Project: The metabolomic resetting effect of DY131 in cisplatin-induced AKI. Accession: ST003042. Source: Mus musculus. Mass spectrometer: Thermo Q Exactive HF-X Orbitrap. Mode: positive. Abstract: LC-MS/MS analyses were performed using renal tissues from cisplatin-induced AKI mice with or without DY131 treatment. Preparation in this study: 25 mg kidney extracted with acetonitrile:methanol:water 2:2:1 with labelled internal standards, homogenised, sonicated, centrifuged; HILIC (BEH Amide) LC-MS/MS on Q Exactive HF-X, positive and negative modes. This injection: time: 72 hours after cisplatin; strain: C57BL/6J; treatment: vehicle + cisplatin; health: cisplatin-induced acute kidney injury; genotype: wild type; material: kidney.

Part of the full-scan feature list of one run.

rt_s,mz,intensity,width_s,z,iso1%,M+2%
158,386.3,1.2e5,11,-,-,-
158,89.1,1.0e5,35,-,-,-
159,864.6,3.1e5,4,1,60,-
159,102.1,2.6e5,35,-,-,-
159,366.3,2.1e5,6,-,-,-
159,339.3,1.9e5,8,-,-,-
159,342.3,1.7e5,5,-,-,-
159,340.3,1.6e5,6,-,-,-
159,557.3,1.1e5,10,-,-,-
161,337.3,1.3e5,5,-,-,-
161,633.5,2.2e5,4,-,-,-
162,256.3,3.0e5,24,-,-,-
162,860.6,2.5e5,5,-,-,-
162,609.5,2.4e5,8,-,-,-
165,583.5,3.9e5,4,-,-,-
170,623.5,3.6e5,5,-,-,-
171,201.0,1.7e5,13,-,-,-
171,674.5,1.2e5,6,-,-,-
172,601.5,3.2e5,6,-,-,-
173,603.5,3.3e5,4,-,-,-
173,398.8,1.5e5,6,-,-,-
173,130.1,1.1e5,11,-,-,-
173,89.1,1.0e5,8,-,-,-
175,692.6,3.9e5,5,1,35,-
175,676.5,1.6e5,4,-,-,-
175,194.2,8.1e4,7,-,-,-
176,199.0,3.8e5,32,-,-,-
176,153.1,1.2e5,5,-,-,-
177,137.1,4.0e5,5,-,-,-
177,169.1,3.1e5,8,-,-,-
177,690.5,2.0e5,6,-,-,-
177,776.6,1.8e5,5,-,-,-
177,384.1,1.0e5,5,-,-,-
177,375.1,7.8e4,4,-,-,-
177,142.1,7.6e4,5,-,-,-
178,678.5,2.2e5,5,-,-,-
179,206.1,2.2e5,5,-,-,-
179,824.6,8.7e4,5,-,-,-
179,150.1,6.7e4,5,-,-,-
179,82.1,5.4e4,5,-,-,-
179,151.1,4.8e4,5,-,-,-
179,97.0,3.5e5,9,-,-,-
179,83.1,3.1e5,48,-,-,-
179,285.1,1.8e5,7,-,-,-
179,140.0,1.8e5,11,-,-,-
179,288.3,1.4e5,5,-,-,-
179,120.1,1.3e5,5,-,-,-
179,452.2,1.1e5,5,-,-,-
179,100.1,9.8e4,6,-,-,-
179,310.2,8.4e4,5,-,-,-
179,199.2,5.2e4,4,-,-,-
180,129.1,1.9e5,9,-,-,-
180,81.0,1.3e5,5,-,-,-
184,200.0,3.1e5,15,-,-,-
184,94.0,2.9e5,9,-,-,-
184,97.0,2.0e5,10,-,-,-
187,336.1,2.5e5,7,-,-,-
188,102.1,3.8e5,36,-,-,-
189,364.1,1.4e5,3,-,-,-
190,113.0,3.2e5,5,-,-,-
190,873.1,1.3e5,5,-,-,-
191,177.0,3.8e5,7,-,-,-
191,719.1,3.5e5,7,-,-,-
191,874.1,1.9e5,4,1,70,-
191,287.0,1.5e5,6,-,-,-
191,283.0,1.2e5,5,-,-,-
192,340.0,3.6e5,7,-,-,-
192,188.1,2.6e5,6,-,-,-
192,444.1,1.8e5,6,-,-,-
192,552.1,1.4e5,5,-,-,-
192,393.0,1.3e5,4,-,-,-
192,193.0,1.1e5,5,-,-,-
192,391.1,1.1e5,4,-,-,-
192,143.1,4.5e4,4,-,-,-
193,148.0,1.5e5,10,-,-,-
193,192.1,1.1e5,5,-,-,-
193,186.1,9.7e4,8,-,-,-
193,205.0,8.8e4,3,-,-,-
194,184.1,2.4e5,3,-,-,-
194,157.0,2.2e5,8,-,-,-
194,239.1,1.7e5,6,-,-,-
194,314.2,1.1e5,4,-,-,-
194,96.0,6.9e4,26,-,-,-
194,144.1,6.3e4,5,-,-,-
194,167.2,4.5e4,6,-,-,-
195,285.1,3.2e5,20,-,-,-
195,247.1,1.7e5,17,-,-,-
195,807.6,1.6e5,20,1,62,-
195,572.3,1.4e5,4,-,-,-
195,337.1,9.6e4,15,-,-,-
195,98.1,8.8e4,24,-,-,-
195,326.1,8.2e4,18,-,-,-
195,210.2,7.4e4,4,-,-,-
195,135.6,7.0e4,4,-,-,-
195,724.5,6.7e4,7,-,-,-
195,764.5,4.6e4,7,-,-,-
196,125.1,3.5e5,26,-,-,-
196,272.1,1.9e5,6,-,-,-
196,152.1,1.5e5,5,-,-,-
196,768.6,1.2e5,19,1,47,-
196,866.6,1.1e5,4,-,-,-
196,236.1,8.3e4,7,-,-,-
196,740.5,7.9e4,10,-,-,-
196,766.5,6.3e4,6,-,-,-
196,834.6,5.9e4,5,-,-,-
196,781.5,4.8e4,5,-,-,-
196,117.1,2.8e4,7,-,-,-
197,169.1,3.1e5,25,-,-,-
197,279.2,3.1e5,5,-,-,-
197,729.6,2.9e5,8,1,48,-
197,554.3,1.6e5,4,-,-,-
197,170.1,1.4e5,6,-,-,-
197,153.1,1.3e5,31,-,-,-
197,142.1,1.1e5,12,-,-,-
197,310.2,7.3e4,9,-,-,-
197,180.0,6.8e4,10,-,-,-
197,95.1,6.6e4,17,-,-,-
197,175.0,5.7e4,7,-,-,-
197,238.1,4.3e4,8,-,-,-
197,97.0,2.6e5,12,-,-,-
197,530.3,2.5e5,4,-,-,-
198,140.0,2.6e5,22,-,-,-
198,391.8,1.8e5,7,-,-,-
198,476.4,1.7e5,5,-,-,-
198,171.1,1.6e5,98,-,-,-
198,723.5,1.2e5,7,-,-,-
198,352.2,1.2e5,4,-,-,-
198,74.1,9.2e4,25,-,-,-
198,207.2,9.1e4,12,-,-,-
198,141.1,7.9e4,25,-,-,-
198,343.3,6.6e4,4,-,-,-
198,245.1,5.5e4,4,-,-,-
199,725.6,4.0e5,6,1,43,-
199,220.0,3.7e5,6,-,-,-
199,147.0,2.7e5,31,-,-,-
199,201.0,1.7e5,14,-,-,-
199,256.3,1.2e5,10,-,-,-
199,185.0,1.1e5,7,-,-,-
199,194.1,8.6e4,11,-,-,-
199,225.0,8.2e4,6,-,-,-
199,187.1,6.6e4,13,-,-,-
200,199.0,4.1e5,20,-,-,-
200,208.2,2.8e5,32,-,-,-
200,741.5,1.6e5,6,1,70,-
200,289.1,9.4e4,11,-,-,-
200,246.2,5.0e4,6,-,-,-
201,398.3,3.4e5,6,-,-,-
201,358.2,1.1e5,5,-,-,-
201,154.0,9.0e4,6,-,-,-
201,105.1,4.8e4,9,-,-,-
202,261.1,1.3e5,5,-,-,-
202,90.1,1.1e5,27,-,-,-
203,315.2,2.1e5,4,-,-,-
203,303.1,1.2e5,23,-,-,-
203,183.1,7.9e4,9,-,-,-
204,799.7,4.1e5,5,1,49,-
204,504.3,3.0e5,4,-,-,-
204,505.3,2.6e5,5,-,-,-
204,504.8,2.4e5,3,-,-,-
204,265.2,1.3e5,5,-,-,-
204,282.1,1.0e5,5,-,-,-
204,580.4,5.9e4,5,-,-,-
205,324.1,3.6e5,5,-,-,-
205,339.1,2.4e5,5,-,-,-
205,249.6,2.2e5,4,-,-,-
205,396.1,2.2e5,5,-,-,-
205,388.2,1.8e5,4,-,-,-
205,491.3,1.8e5,4,-,-,-
205,219.1,1.6e5,6,-,-,-
205,157.1,1.5e5,4,-,-,-
205,140.1,1.4e5,11,-,-,-
205,328.2,1.4e5,11,-,-,-
205,131.1,1.3e5,6,-,-,-
205,365.1,1.1e5,7,-,-,-
205,127.1,9.5e4,23,-,-,-
206,88.1,2.6e5,16,-,-,-
206,355.0,2.4e5,5,-,-,-
206,178.1,2.3e5,8,-,-,-
206,113.0,2.1e5,15,-,-,-
206,199.1,2.0e5,19,-,-,-
206,139.0,1.7e5,22,-,-,-
206,328.1,1.6e5,6,-,-,-
206,408.2,1.6e5,9,-,-,-
206,176.1,1.5e5,5,-,-,-
206,204.1,1.2e5,6,-,-,-
206,81.0,1.1e5,4,-,-,-
206,149.1,8.8e4,6,-,-,-
206,301.1,8.6e4,11,-,-,-
207,442.3,2.0e5,5,1,26,-
207,386.3,1.9e5,4,-,-,-
207,122.5,1.2e5,12,-,-,-
207,156.1,1.1e5,5,-,-,-
207,442.8,1.1e5,5,-,-,-
207,237.2,8.9e4,21,-,-,-
207,118.1,7.6e4,28,-,-,-
207,271.1,2.6e5,5,-,-,-
207,450.8,2.4e5,6,-,-,-
207,440.3,2.0e5,4,-,-,-
208,717.6,3.3e5,4,-,-,-
208,212.2,5.4e4,15,-,-,-
209,391.8,4.1e5,5,-,-,-
209,722.5,3.3e5,4,-,-,-
209,99.0,3.2e5,21,-,-,-
209,723.0,3.1e5,4,-,-,-
209,723.5,3.0e5,4,-,-,-
209,86.1,2.8e5,15,-,-,-
209,741.5,2.8e5,5,1,47,-
209,392.3,2.1e5,5,-,-,-
209,721.5,2.0e5,4,-,-,-
209,722.0,1.9e5,4,-,-,-
209,394.3,1.4e5,5,-,-,-
209,383.8,1.1e5,5,-,-,-
209,172.1,6.9e4,5,-,-,-
209,252.1,6.1e4,5,-,-,-
210,412.3,1.3e5,4,-,-,-
210,714.6,1.2e5,4,-,-,-
211,862.6,2.6e5,5,1,47,-
211,144.0,2.2e5,5,-,-,-
211,183.0,2.1e5,6,-,-,-
211,572.4,1.3e5,5,-,-,-
211,230.1,1.0e5,6,-,-,-
211,228.1,7.4e4,5,-,-,-
212,508.4,3.7e5,4,-,-,-
213,226.2,2.4e5,5,-,-,-
213,608.5,2.0e5,5,1,49,-
213,831.7,1.2e5,4,-,-,-
213,122.5,1.2e5,12,-,-,-
213,366.3,9.4e4,5,-,-,-
213,209.1,7.3e4,9,-,-,-
213,225.0,6.5e4,7,-,-,-
214,440.4,2.5e5,4,-,-,-
214,324.1,6.4e4,5,-,-,-
214,241.1,4.8e4,8,-,-,-
215,504.3,3.7e5,4,-,-,-
215,115.1,3.3e5,5,-,-,-
215,606.4,9.6e4,4,-,-,-
216,928.6,3.5e5,4,1,48,26
216,580.4,2.9e5,4,-,-,-
216,885.5,2.7e5,5,1,61,-
216,542.3,2.7e5,5,-,-,-
216,315.1,2.0e5,12,-,-,-
216,342.3,2.0e5,5,-,-,-
216,250.1,7.1e4,5,-,-,-
217,182.0,3.1e5,5,-,-,-
217,120.0,3.0e5,4,-,-,-
217,195.1,2.7e5,3,-,-,-
217,883.5,1.8e5,5,1,60,-
217,350.2,1.6e5,4,-,-,-
217,578.4,1.3e5,4,-,-,-
217,414.4,3.5e5,4,-,-,-
217,900.6,3.3e5,4,-,-,-
217,719.6,2.9e5,5,-,-,-
217,385.3,2.9e5,5,-,-,-
217,859.5,2.8e5,5,-,-,-
217,226.2,2.0e5,10,-,-,-
217,110.0,1.7e5,5,-,-,-
217,856.5,1.3e5,6,-,-,-
217,333.1,1.1e5,12,-,-,-
218,264.1,2.6e5,10,-,-,-
218,158.1,2.1e5,5,-,-,-
218,187.1,1.3e5,6,-,-,-
219,231.2,3.0e5,5,-,-,-
219,834.5,2.0e5,4,-,-,-
219,840.6,1.7e5,4,-,-,-
219,861.5,1.3e5,6,-,-,-
219,177.1,1.2e5,9,-,-,-
220,204.1,2.5e5,5,-,-,-
220,308.0,1.7e5,6,-,-,-
220,880.6,1.6e5,7,-,-,-
220,863.6,1.2e5,4,-,-,-
220,132.1,1.0e5,21,-,-,-
220,199.1,6.5e4,11,-,-,-
221,808.5,3.8e5,5,-,-,-
222,337.3,2.5e5,5,-,-,-
222,316.2,2.3e5,4,-,-,-
222,274.2,1.5e5,4,-,-,-
223,577.5,3.7e5,5,-,-,-
223,313.3,2.2e5,5,-,-,-
223,80.0,6.9e4,10,-,-,-
224,762.5,2.6e5,5,-,-,-
224,605.5,1.9e5,6,-,-,-
224,93.2,4.7e4,5,-,-,-
226,760.5,2.1e5,5,-,-,-
226,220.0,9.2e4,9,-,-,-
227,214.1,3.1e5,9,-,-,-
227,339.3,2.7e5,4,-,-,-
227,806.6,1.4e5,6,-,-,-
227,312.2,1.3e5,4,-,-,-
227,95.1,1.2e5,4,-,-,-
227,241.1,8.8e4,4,-,-,-
227,254.1,5.6e4,3,-,-,-
227,328.2,4.0e4,8,-,-,-
229,115.1,6.5e4,8,-,-,-
229,237.1,5.4e4,10,-,-,-
229,163.1,5.2e4,7,-,-,-
229,109.1,2.8e4,6,-,-,-
230,223.1,2.6e5,7,-,-,-
230,205.1,1.7e5,12,-,-,-
230,452.2,1.4e5,6,-,-,-
230,219.1,7.1e4,3,-,-,-
230,166.0,6.9e4,7,-,-,-
230,295.2,5.4e4,6,-,-,-
230,80.0,5.2e4,6,-,-,-
230,225.0,5.1e4,9,-,-,-
230,127.1,4.2e4,7,-,-,-
230,299.1,3.9e4,6,-,-,-
230,91.1,2.5e4,6,-,-,-
230,149.1,2.4e4,6,-,-,-
230,257.3,1.7e4,5,-,-,-
231,267.1,2.1e5,4,-,-,-
231,310.2,1.7e5,5,-,-,-
231,120.1,1.5e5,8,-,-,-
231,194.1,6.4e4,63,-,-,-
231,139.1,4.9e4,6,-,-,-
231,179.1,2.2e4,6,-,-,-
232,153.1,9.2e4,12,-,-,-
232,154.0,4.3e4,8,-,-,-
232,152.1,4.2e4,6,-,-,-
232,74.1,3.6e4,5,-,-,-
232,834.5,3.5e4,6,-,-,-
233,288.2,3.7e5,4,1,18,-
233,231.1,3.5e5,4,-,-,-
233,169.1,2.4e5,58,-,-,-
233,217.2,1.2e5,11,-,-,-
233,134.0,9.8e4,6,-,-,-
233,167.0,7.9e4,10,-,-,-
233,140.1,7.1e4,7,-,-,-
233,135.1,6.4e4,3,-,-,-
234,384.3,3.8e5,4,-,-,-
234,174.1,8.2e4,3,-,-,-
234,150.0,3.7e4,6,-,-,-
235,159.1,1.1e5,6,-,-,-
236,170.1,1.3e5,6,-,-,-
236,188.1,1.0e5,6,-,-,-
237,327.1,3.5e5,5,-,-,-
237,214.1,1.4e5,9,-,-,-
237,422.1,1.3e5,7,-,-,-
237,94.0,9.4e4,6,-,-,-
238,119.0,2.6e5,5,-,-,-
238,377.1,1.6e5,5,-,-,-
238,408.1,1.1e5,5,-,-,-
238,379.1,8.5e4,6,-,-,-
238,512.3,3.0e5,5,-,-,-
238,484.3,1.8e5,4,-,-,-
239,130.1,2.5e5,6,-,-,-
239,83.1,2.3e5,40,-,-,-
239,108.1,1.9e5,41,-,-,-
240,332.1,4.0e5,10,-,-,-
240,87.1,3.5e5,57,-,-,-
240,358.3,2.8e5,4,-,-,-
240,140.1,8.9e4,28,-,-,-
240,450.1,7.3e4,4,-,-,-
241,758.6,1.3e5,11,-,-,-
241,252.1,1.1e5,5,-,-,-
241,248.1,9.7e4,4,-,-,-
241,199.1,9.6e4,5,-,-,-
241,211.0,9.1e4,5,-,-,-
241,139.1,5.2e4,15,-,-,-
241,734.6,3.0e4,13,-,-,-
242,176.1,3.1e5,5,-,-,-
242,160.1,2.2e5,4,-,-,-
242,226.2,2.0e5,26,-,-,-
242,101.1,1.9e5,62,-,-,-
242,162.1,1.6e5,14,-,-,-
242,177.1,1.0e5,20,-,-,-
242,288.3,8.2e4,20,-,-,-
242,760.6,6.8e4,6,-,-,-
242,81.0,5.1e4,18,-,-,-
242,793.6,5.1e4,13,-,-,-
243,172.1,9.6e4,10,-,-,-
243,783.6,9.5e4,5,-,-,-
243,250.0,5.6e4,6,-,-,-
243,402.1,3.2e4,8,-,-,-
244,202.1,1.7e5,9,-,-,-
244,190.1,1.2e5,6,-,-,-
244,121.1,3.8e4,28,-,-,-
245,122.5,3.3e4,15,-,-,-
245,106.0,2.7e4,10,-,-,-
247,264.1,1.0e5,4,-,-,-
247,243.1,3.3e4,12,-,-,-
247,228.1,3.2e4,7,-,-,-
247,272.1,2.4e4,10,-,-,-
248,139.0,1.8e5,14,-,-,-
248,330.2,1.2e5,4,-,-,-
248,225.0,1.2e5,5,-,-,-
248,244.0,1.2e5,4,-,-,-
248,149.0,7.0e4,5,-,-,-
248,180.0,6.1e4,7,-,-,-
248,808.6,4.1e4,6,-,-,-
248,810.6,3.5e4,6,-,-,-
248,328.2,3.4e4,30,-,-,-
248,310.1,3.1e4,6,-,-,-
248,787.6,2.7e4,6,-,-,-
249,100.0,3.4e5,11,-,-,-
249,148.0,1.3e5,11,-,-,-
249,198.1,6.3e4,10,-,-,-
249,313.1,3.8e4,43,-,-,-
249,200.1,1.7e5,10,-,-,-
249,133.1,3.3e4,13,-,-,-
249,322.2,3.1e4,10,-,-,-
